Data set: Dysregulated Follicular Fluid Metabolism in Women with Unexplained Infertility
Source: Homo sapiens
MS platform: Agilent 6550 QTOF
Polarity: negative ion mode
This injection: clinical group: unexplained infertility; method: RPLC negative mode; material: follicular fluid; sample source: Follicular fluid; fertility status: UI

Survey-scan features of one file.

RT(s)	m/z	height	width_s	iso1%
871	120.9880	1.0e3	15	-
871	162.0156	1.0e3	25	-
872	208.9837	2.4e3	7	-
872	821.0107	2.2e3	106	-
872	963.0144	1.5e3	294	-
873	801.0150	1.8e3	14	-
876	739.0038	2.4e3	276	-
876	921.0055	1.4e3	12	-
877	883.0118	2.0e3	178	-
877	465.2935	1.6e3	87	-
878	867.0124	2.1e3	206	-
878	841.0095	1.9e3	111	-
878	939.0109	1.9e3	109	-
878	229.8779	1.2e3	14	-
878	418.0646	9.1e2	11	-
881	793.0103	2.1e3	23	-
881	935.0138	1.6e3	180	-
881	140.9149	1.1e3	30	-
884	554.2927	9.2e2	19	-
885	164.9229	9.7e2	39	-
885	510.8791	9.7e2	19	-
886	717.0001	2.2e3	13	-
886	223.0177	1.5e3	17	-
886	578.7967	1.2e3	106	-
886	850.4835	9.8e2	6	-
886	845.6180	9.1e2	8	-
887	658.9971	2.3e3	15	-
887	542.8374	1.8e3	273	-
887	945.0099	1.7e3	123	-
888	381.2261	1.0e3	22	-
889	184.9991	1.1e3	19	-
890	288.9905	2.5e3	16	-
890	152.8725	2.4e3	27	-
890	260.7769	2.0e3	36	-
890	849.0013	1.4e3	11	-
890	540.8434	1.4e3	13	-
890	546.8337	1.1e3	32	-
892	825.0074	2.3e3	227	-
892	869.0093	1.9e3	150	-
892	165.0144	1.4e3	30	-
892	506.8808	1.3e3	89	-
892	383.1360	1.2e3	26	-
892	397.1502	9.4e2	16	-
893	188.9948	1.7e3	143	-
896	206.9912	2.1e3	44	-
896	925.0077	1.8e3	18	-
896	931.0125	1.6e3	118	-
897	965.0140	1.8e3	267	-
897	554.2901	8.7e2	17	-
898	164.9939	2.0e3	199	-
900	628.5491	9.7e2	16	-
901	779.0058	2.2e3	166	-
901	155.9076	1.0e3	9	-
901	397.2195	9.2e2	7	-
904	839.0078	2.1e3	261	-
904	927.0126	1.7e3	209	-
904	369.1224	1.0e3	9	-
904	104.9935	9.5e2	10	-
904	510.8751	8.6e2	20	-
905	977.0147	1.5e3	299	-
907	837.0055	2.2e3	110	-
908	741.0006	2.0e3	13	-
908	260.7791	1.9e3	12	-
908	967.0159	1.7e3	253	-
909	745.0018	2.4e3	196	-
909	222.9902	1.9e3	7	-
909	209.0006	1.9e3	22	-
910	909.0122	1.7e3	243	-
911	266.7922	2.0e3	31	-
911	373.0739	1.2e3	84	-
911	629.5493	9.6e2	45	-
912	223.0173	1.5e3	24	-
913	852.4859	7.9e2	8	-
918	857.0109	2.0e3	231	-
918	897.0116	1.8e3	220	-
918	208.8402	9.4e2	23	-
919	919.0136	1.9e3	250	-
919	935.0144	1.7e3	104	-
919	847.6331	1.6e3	6	56
919	987.0165	1.5e3	232	-
919	204.8212	1.2e3	33	-
920	169.0064	1.3e3	50	-
920	326.7542	9.6e2	9	-
921	869.0105	1.9e3	117	-
921	120.9878	9.4e2	5	-
922	957.0130	1.7e3	205	-
923	729.0062	2.4e3	176	-
923	773.0059	2.2e3	297	-
923	845.5576	1.5e3	66	-
923	379.0722	1.4e3	20	-
924	691.0036	2.5e3	292	-
924	266.7936	2.2e3	77	-
924	847.5618	1.3e3	13	-
927	915.0134	1.8e3	279	-
927	168.9930	1.7e3	11	-
927	576.7992	1.3e3	248	-
927	326.0147	1.2e3	10	-
927	104.9930	1.1e3	18	-
927	381.2250	9.3e2	12	-
929	417.0609	2.2e3	27	-
929	911.0130	1.7e3	274	-
931	775.0143	1.9e3	12	-
931	995.0132	1.5e3	265	-
931	323.0995	1.0e3	40	-
932	165.0130	1.1e3	24	-
932	506.8839	9.9e2	16	-
934	379.0763	1.4e3	22	-
935	238.9919	2.5e3	87	-
935	793.0076	2.2e3	120	-
935	206.9905	2.0e3	11	-
935	353.1938	1.8e3	45	-
935	602.5175	1.6e3	206	-
935	981.0150	1.5e3	250	-
935	973.0150	1.5e3	88	-
935	155.9075	1.2e3	17	-
936	627.5488	2.2e3	240	-
936	969.0142	1.7e3	269	-
936	327.1747	1.0e3	25	-
941	885.0141	1.9e3	127	-
942	165.0146	1.1e3	11	-
942	369.1215	1.0e3	22	-
943	629.5475	8.8e2	5	-
944	947.0135	1.7e3	284	-
944	574.4840	1.3e3	16	-
945	260.7765	2.1e3	48	-
946	833.0094	2.1e3	296	-
947	849.0091	2.1e3	259	-
950	182.9884	2.5e3	10	-
950	889.0083	1.9e3	257	-
950	847.6135	1.4e3	10	-
950	204.8208	1.2e3	90	-
953	745.0024	2.3e3	79	-
953	270.7925	2.2e3	192	-
953	831.0068	2.2e3	283	-
953	847.0108	2.1e3	255	-
953	169.0075	1.3e3	10	-
954	141.8866	1.4e3	89	-
954	373.0762	1.3e3	34	-
954	578.7967	1.1e3	60	-
954	397.2193	1.1e3	37	-
954	397.1477	1.0e3	28	-
955	210.8378	1.3e3	130	-
955	120.9882	8.8e2	17	-
955	821.6185	8.7e2	18	-
956	150.8832	2.4e3	173	-
956	154.8681	2.2e3	18	-
956	841.0101	2.1e3	107	-
956	777.0067	2.1e3	298	-
956	897.0127	1.7e3	78	-
956	418.0666	1.1e3	24	-
957	184.9849	1.7e3	13	-
958	741.0052	2.4e3	291	-
958	781.0038	2.1e3	289	-
958	925.0140	1.7e3	123	-
958	260.7562	1.6e3	13	-
958	847.6321	1.2e3	4	-
958	381.2293	8.7e2	12	-
958	481.3038	8.6e2	12	-
959	917.0134	1.7e3	282	-
959	979.0155	1.7e3	243	-
959	574.4877	1.6e3	214	-
959	508.8794	1.5e3	234	-
962	260.7812	2.4e3	13	-
962	264.7757	2.4e3	178	-
962	805.0073	2.1e3	281	-
962	785.0147	2.0e3	13	-
962	909.0149	1.8e3	59	-
962	540.8402	1.4e3	207	-
962	165.0140	1.0e3	37	-
964	208.9986	2.0e3	37	-
964	314.7203	9.3e2	20	-
966	755.0068	2.3e3	108	-
966	791.0094	2.2e3	76	-
966	971.0147	1.6e3	138	-
966	169.0055	1.4e3	13	-
967	767.0074	2.3e3	289	-
967	823.0094	2.1e3	266	-
967	957.0184	1.6e3	63	-
967	985.0156	1.6e3	271	-
968	799.0077	2.2e3	237	-
968	821.0094	2.0e3	44	-
968	859.0112	2.0e3	284	-
968	901.0120	1.9e3	289	-
969	104.9932	1.2e3	58	-
969	327.1773	1.0e3	8	-
969	381.2245	9.6e2	13	-
970	417.0641	2.5e3	175	-
970	210.9937	2.4e3	243	-
970	787.0063	2.4e3	290	-
970	783.0069	2.2e3	293	-
970	749.0048	2.2e3	290	-
970	833.0039	2.2e3	20	-
970	789.0065	2.1e3	67	-
970	899.0131	1.9e3	290	-
972	717.0048	2.4e3	118	-
972	819.0089	2.1e3	198	-
972	907.0120	1.9e3	274	-
972	939.0103	1.6e3	91	-
972	981.0063	1.6e3	11	-
972	945.0140	1.6e3	84	-
